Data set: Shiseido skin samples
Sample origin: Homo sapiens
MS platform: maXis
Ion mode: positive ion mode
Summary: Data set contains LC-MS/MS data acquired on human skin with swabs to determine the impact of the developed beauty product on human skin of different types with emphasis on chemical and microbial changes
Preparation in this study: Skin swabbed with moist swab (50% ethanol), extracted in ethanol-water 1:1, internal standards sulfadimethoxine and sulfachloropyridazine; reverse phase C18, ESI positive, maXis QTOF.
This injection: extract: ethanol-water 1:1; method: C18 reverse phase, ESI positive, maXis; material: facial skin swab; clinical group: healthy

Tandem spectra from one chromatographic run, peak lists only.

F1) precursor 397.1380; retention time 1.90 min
strong (>30%): 351.134
medium (5-30%): 219.053 263.083 307.108 352.136
weak (<5%): 189.039 207.053 218.039 247.871 283.171 289.093 297.839 308.107 309.878 324.175 333.886 366.897 374.182 380.886 386.866 395.350

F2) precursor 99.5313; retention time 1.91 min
strong (>30%): 88.022 97.029
medium (5-30%): 79.017 97.007

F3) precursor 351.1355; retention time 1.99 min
strong (>30%): 351.136
medium (5-30%): 90.976 101.061 176.073 219.056 236.116 237.056 241.948 263.078 263.886 264.887 269.104 270.101 280.853 283.144 291.914 294.924 303.189 307.113 307.903 312.891 314.868 317.905 332.894 333.301 340.891 349.140 349.181

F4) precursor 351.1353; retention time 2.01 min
strong (>30%): 351.140
medium (5-30%): 98.974 163.022 181.038 214.064 227.870 243.939 258.867 263.076 275.152 288.894 291.888 294.870 307.107 308.860 308.915 321.376 326.915 331.078 332.899 333.887 334.905 337.884 340.029 349.183
weak (<5%): 170.016 322.918 349.106

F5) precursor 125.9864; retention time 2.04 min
strong (>30%): 79.000 84.962 89.962 105.041 114.045 115.016
medium (5-30%): 80.994 97.013 101.063 107.951 107.975 116.855

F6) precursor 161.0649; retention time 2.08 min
strong (>30%): 161.065
medium (5-30%): 139.052
weak (<5%): 84.959 100.990 113.035 117.037 125.988 126.043 137.013 140.054 143.994 145.020 148.059

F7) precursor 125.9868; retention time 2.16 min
strong (>30%): 84.046 84.962 97.010 102.971 108.999 109.064

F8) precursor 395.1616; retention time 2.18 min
strong (>30%): 395.164
medium (5-30%): 173.015 189.050 195.082 207.069 209.074 213.084 254.940 263.083 272.884 307.107 344.059 351.136 352.133 355.808 357.896 362.841 384.676 393.202
weak (<5%): 175.019 185.028 191.067 209.122 233.069 237.067 244.070 276.953 322.023

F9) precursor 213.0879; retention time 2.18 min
strong (>30%): 133.979 142.983 160.056 172.966 175.927 193.948 195.925 213.090
medium (5-30%): 129.040 163.026 173.929 176.982 182.068 195.129 206.990

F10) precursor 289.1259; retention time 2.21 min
strong (>30%): 289.127
medium (5-30%): 132.097 170.057 185.083 206.887 224.050 231.897 232.057 233.898 246.891 250.198 251.956 259.063 268.071 269.928 277.077 279.077 287.145
weak (<5%): 183.065 186.083 188.988 214.878 219.028 228.984 266.941 275.913 277.128 278.080

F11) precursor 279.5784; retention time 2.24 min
strong (>30%): 185.081 259.064 268.070 277.078
medium (5-30%): 97.031 153.057 154.083 158.999 169.051 170.997 178.040 186.080 197.078 207.048 208.031 214.056 217.058 219.016 229.002 232.060 232.925 241.075 258.005 260.065 260.102 260.930 261.067 269.920

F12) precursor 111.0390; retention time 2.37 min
strong (>30%): 88.024 97.026
medium (5-30%): 74.976 79.019
weak (<5%): 87.122

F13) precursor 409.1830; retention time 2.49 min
strong (>30%): 407.188 409.182
medium (5-30%): 232.947 242.062 284.829 298.106 321.651 329.891 354.885 359.979 365.144 368.211 381.194 388.893 388.960 393.263 399.913
weak (<5%): 203.127 210.120 233.927 261.082 323.861 328.838 338.874 351.878 370.804 385.054 390.906

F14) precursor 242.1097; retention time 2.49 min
strong (>30%): 242.111
medium (5-30%): 167.065 169.063 198.086 220.099
weak (<5%): 98.941 128.856 141.063 175.023 176.065 179.182 185.910 192.107 203.059 207.053 209.049 219.057 221.061 224.933 229.107 232.928

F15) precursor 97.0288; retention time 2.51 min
strong (>30%): 78.995

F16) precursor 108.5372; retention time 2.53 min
strong (>30%): 98.513
medium (5-30%): 89.963
weak (<5%): 86.276

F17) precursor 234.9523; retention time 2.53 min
strong (>30%): 216.939 234.951
medium (5-30%): 109.101 162.995 165.894 181.039 186.046 189.100 193.954 198.928 202.087 207.061 208.059 209.072 209.963 213.117 217.946 223.048
weak (<5%): 200.944

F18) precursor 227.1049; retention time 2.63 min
strong (>30%): 98.095 107.049 146.914 163.883 165.011 183.079 184.972 204.947 207.068 209.092 215.058

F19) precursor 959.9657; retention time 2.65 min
strong (>30%): 959.970
medium (5-30%): 272.077 285.118 314.918 374.839 508.118 522.798 821.652 842.122 881.092 941.531 958.007
weak (<5%): 255.101 512.283 527.116 549.762 593.793 599.244 619.161 662.317 762.696 763.602 771.078 790.055 825.963 883.873 939.394 958.175

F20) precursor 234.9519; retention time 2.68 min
strong (>30%): 234.952
medium (5-30%): 98.974 133.016 139.075 180.969 181.041 183.934 184.039 192.940 198.934 216.946 217.111 227.100
weak (<5%): 95.101 112.999 120.916 171.029 189.042 200.927 219.050 223.022 225.063

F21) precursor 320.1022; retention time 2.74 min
strong (>30%): 134.993 149.057 159.087 181.049 187.075 193.046 197.080 219.098 222.933 226.895 234.855 237.871 242.943 248.937 249.110 250.115 250.941 258.989 267.086 272.902 275.088 290.894 291.906 298.898 299.064 308.906 315.960 320.098

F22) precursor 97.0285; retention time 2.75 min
strong (>30%): 78.998

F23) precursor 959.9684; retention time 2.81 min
strong (>30%): 959.965
medium (5-30%): 167.076 250.115 266.079 283.063 415.128 619.194 723.247 778.229 813.322 891.856 958.000
weak (<5%): 181.058 244.275 385.218 420.052 420.855 657.882 718.651 762.163 771.825 782.827 789.991 802.622 812.338 825.600 894.821 954.009

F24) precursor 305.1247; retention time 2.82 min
strong (>30%): 161.129 165.069 176.999 180.082 195.013 203.862 206.891 215.066 233.068 251.077 258.084 265.074 266.081 277.088 285.143 288.934 290.747 303.137 303.238
medium (5-30%): 146.069 149.096 196.933 239.090 267.909 275.080 301.944 303.103

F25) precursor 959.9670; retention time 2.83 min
strong (>30%): 959.969
medium (5-30%): 129.050 389.008 392.887 399.860 465.470 504.861 517.063 559.037 563.734 735.080 784.671 849.844 890.643 957.294 957.999
weak (<5%): 335.896 492.166 714.556 715.554 716.498 785.015 822.123 822.444 856.634 872.600 906.902 957.873

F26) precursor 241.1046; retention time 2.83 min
strong (>30%): 241.106
medium (5-30%): 203.915 223.162
weak (<5%): 142.096 147.081 164.924 173.933 174.969 177.980 193.948 194.905 213.917 220.096 221.926 222.044 224.941 230.940

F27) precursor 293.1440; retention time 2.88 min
strong (>30%): 293.143
medium (5-30%): 233.067 251.078 271.130
weak (<5%): 89.053 161.072 170.053 174.073 177.115 183.083 189.045 196.085 198.087 205.093 207.053 207.083 218.099 219.102 227.105 232.131 240.115 241.119 249.119 253.226 263.106 264.916 273.122 277.095

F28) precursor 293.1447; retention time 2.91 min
strong (>30%): 180.040 270.923 277.092 293.142
medium (5-30%): 108.089 117.092 139.112 174.078 175.072 181.168 183.074 206.045 207.054 212.047 219.143 224.897 232.868 233.902 233.931 239.001 241.045 243.907 249.024 249.109 273.113 281.105 291.048 291.150

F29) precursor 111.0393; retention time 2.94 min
strong (>30%): 88.024 97.028
medium (5-30%): 79.017 81.049 91.026 97.993 99.018

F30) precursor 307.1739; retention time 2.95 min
strong (>30%): 89.060 133.085 177.113 181.049 305.157
medium (5-30%): 90.064 97.029 144.074 166.088 175.096 178.110 188.101 210.107 212.084 227.056 247.014 249.079 255.982 260.911 269.921 270.032 283.175 286.055 286.205 298.899 299.900 305.063 305.197

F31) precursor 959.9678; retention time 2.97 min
strong (>30%): 959.966
medium (5-30%): 161.050 269.125 426.134 433.286 451.493 495.802 582.738 620.015 629.724 729.660 778.869 895.849 918.487 940.976 941.485 955.085 957.995
weak (<5%): 195.063 599.162 714.949 731.745 787.169 799.023 839.622 846.009 922.057 957.032

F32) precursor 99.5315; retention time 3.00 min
strong (>30%): 79.018 88.023 97.031
medium (5-30%): 74.975

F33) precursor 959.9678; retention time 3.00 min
strong (>30%): 959.963
medium (5-30%): 225.072 433.941 537.992 567.181 685.728 690.644 713.955 796.946 845.287 853.279 876.635 957.981
weak (<5%): 170.788 452.937 678.947 691.974 709.054 738.646 791.635 806.598

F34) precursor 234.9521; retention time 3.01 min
strong (>30%): 234.952
medium (5-30%): 164.925 166.062 180.914 187.940 191.138 192.962 197.011 198.929 200.944 207.055 208.033 209.946 211.953 211.998 212.937 224.011 225.077 226.946
weak (<5%): 120.105 120.853 195.100 199.147 206.075

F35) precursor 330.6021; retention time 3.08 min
strong (>30%): 310.088 319.094
medium (5-30%): 97.029 146.998 167.070 173.061 219.103 223.993 235.878 236.050 238.074 247.071 259.070 261.057 265.038 276.909 277.914 294.917 311.092 312.929 313.202 320.095 328.103
weak (<5%): 107.048 110.974 193.037 236.870 279.065

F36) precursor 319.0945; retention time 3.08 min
strong (>30%): 319.093
medium (5-30%): 134.993 142.983 157.991 158.996 165.058 169.049 173.064 174.076 174.975 182.999 212.920 216.977 221.085 225.885 232.050 239.074 242.894 252.903 253.051 269.921 279.077 283.009 283.087 290.906 298.085 307.901 310.090

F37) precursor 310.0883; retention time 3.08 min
strong (>30%): 146.999 183.066 310.088
medium (5-30%): 98.975 117.074 121.101 165.117 167.074 169.196 173.939 203.063 208.071 211.054 217.007 224.044 228.037 243.066 247.081 251.905 260.902 263.879 272.886 276.908 277.064 281.889 290.901 296.899 299.901

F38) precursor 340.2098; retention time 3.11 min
strong (>30%): 89.061 133.086 177.112 283.174
medium (5-30%): 103.079 115.080 124.082 146.094 178.115 190.118 198.967 221.142 222.879 239.147 242.941 260.979 263.075 279.195 282.893 284.846 285.882 294.144 301.079 310.918 318.906 320.090 327.169 332.146

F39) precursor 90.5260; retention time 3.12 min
strong (>30%): 88.025
medium (5-30%): 80.021 88.063

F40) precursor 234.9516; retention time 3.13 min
strong (>30%): 198.932 234.952
medium (5-30%): 129.058 131.075 135.051 138.925 166.927 177.003 180.916 184.942 195.008 204.055 207.037 217.093 228.956
weak (<5%): 108.121 163.028 193.158

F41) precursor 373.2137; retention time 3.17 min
strong (>30%): 89.060 133.085 177.111 283.174
medium (5-30%): 87.047 103.040 107.067 131.069 134.087 137.060 144.078 158.086 166.089 178.115 188.102 189.101 211.169 217.096 221.140 232.134 264.853 281.890 284.179 290.897 307.338 308.889 318.876 327.214

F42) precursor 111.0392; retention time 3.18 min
strong (>30%): 88.025 90.528 99.532
medium (5-30%): 79.746 80.182 97.032 98.512 100.518 100.528 103.525

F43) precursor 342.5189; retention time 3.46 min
strong (>30%): 133.087 177.116 196.088 233.076 233.793
medium (5-30%): 89.073 149.033 161.080 164.078 174.075 181.049 190.041 196.906 207.057 224.089 227.131 228.115 285.100 293.141 294.096 305.979 308.098 311.883 322.139 323.116 324.007 339.131 340.894

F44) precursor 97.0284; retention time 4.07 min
strong (>30%): 78.998

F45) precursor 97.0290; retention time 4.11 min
strong (>30%): 97.009
medium (5-30%): 97.030

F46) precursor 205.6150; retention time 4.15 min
strong (>30%): 185.102 194.105 203.112
medium (5-30%): 106.035 109.098 121.055 121.102 127.002 133.106 136.066 144.078 154.100 157.014 164.117 164.971 167.087 169.049 175.026 176.095 185.051 185.154 188.977 189.040 194.183 194.215 195.072 199.060 203.054

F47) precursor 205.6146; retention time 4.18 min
strong (>30%): 176.098 185.100 194.107 203.113
medium (5-30%): 81.076 99.080 100.988 101.099 109.107 120.046 123.115 130.073 150.062 167.089 169.112 170.962 172.112 179.046 185.209 188.974 193.038 195.107 204.109
weak (<5%): 93.067 166.079 168.929 191.074 193.155

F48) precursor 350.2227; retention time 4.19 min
strong (>30%): 100.084 109.064 113.136 139.079 149.087 159.206 173.117 189.109 190.146 213.141 214.150 215.063 223.932 229.078 247.087 256.017 269.109 272.050 277.216 278.224 287.116 290.063 294.358 295.231 297.896 302.871 330.920 332.890

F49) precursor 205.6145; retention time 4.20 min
strong (>30%): 110.108 117.092 127.057 150.907 157.016 170.959 176.096 185.100 186.935 194.107
medium (5-30%): 119.060 134.044 135.049 164.005 179.072 181.024
weak (<5%): 185.882

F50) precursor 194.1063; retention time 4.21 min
strong (>30%): 158.969 176.980
medium (5-30%): 133.087 157.919 161.061 170.966 174.969 176.081 177.950 188.975

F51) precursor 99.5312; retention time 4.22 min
strong (>30%): 79.017 88.023 97.028
medium (5-30%): 79.109 80.991 83.112
weak (<5%): 87.881
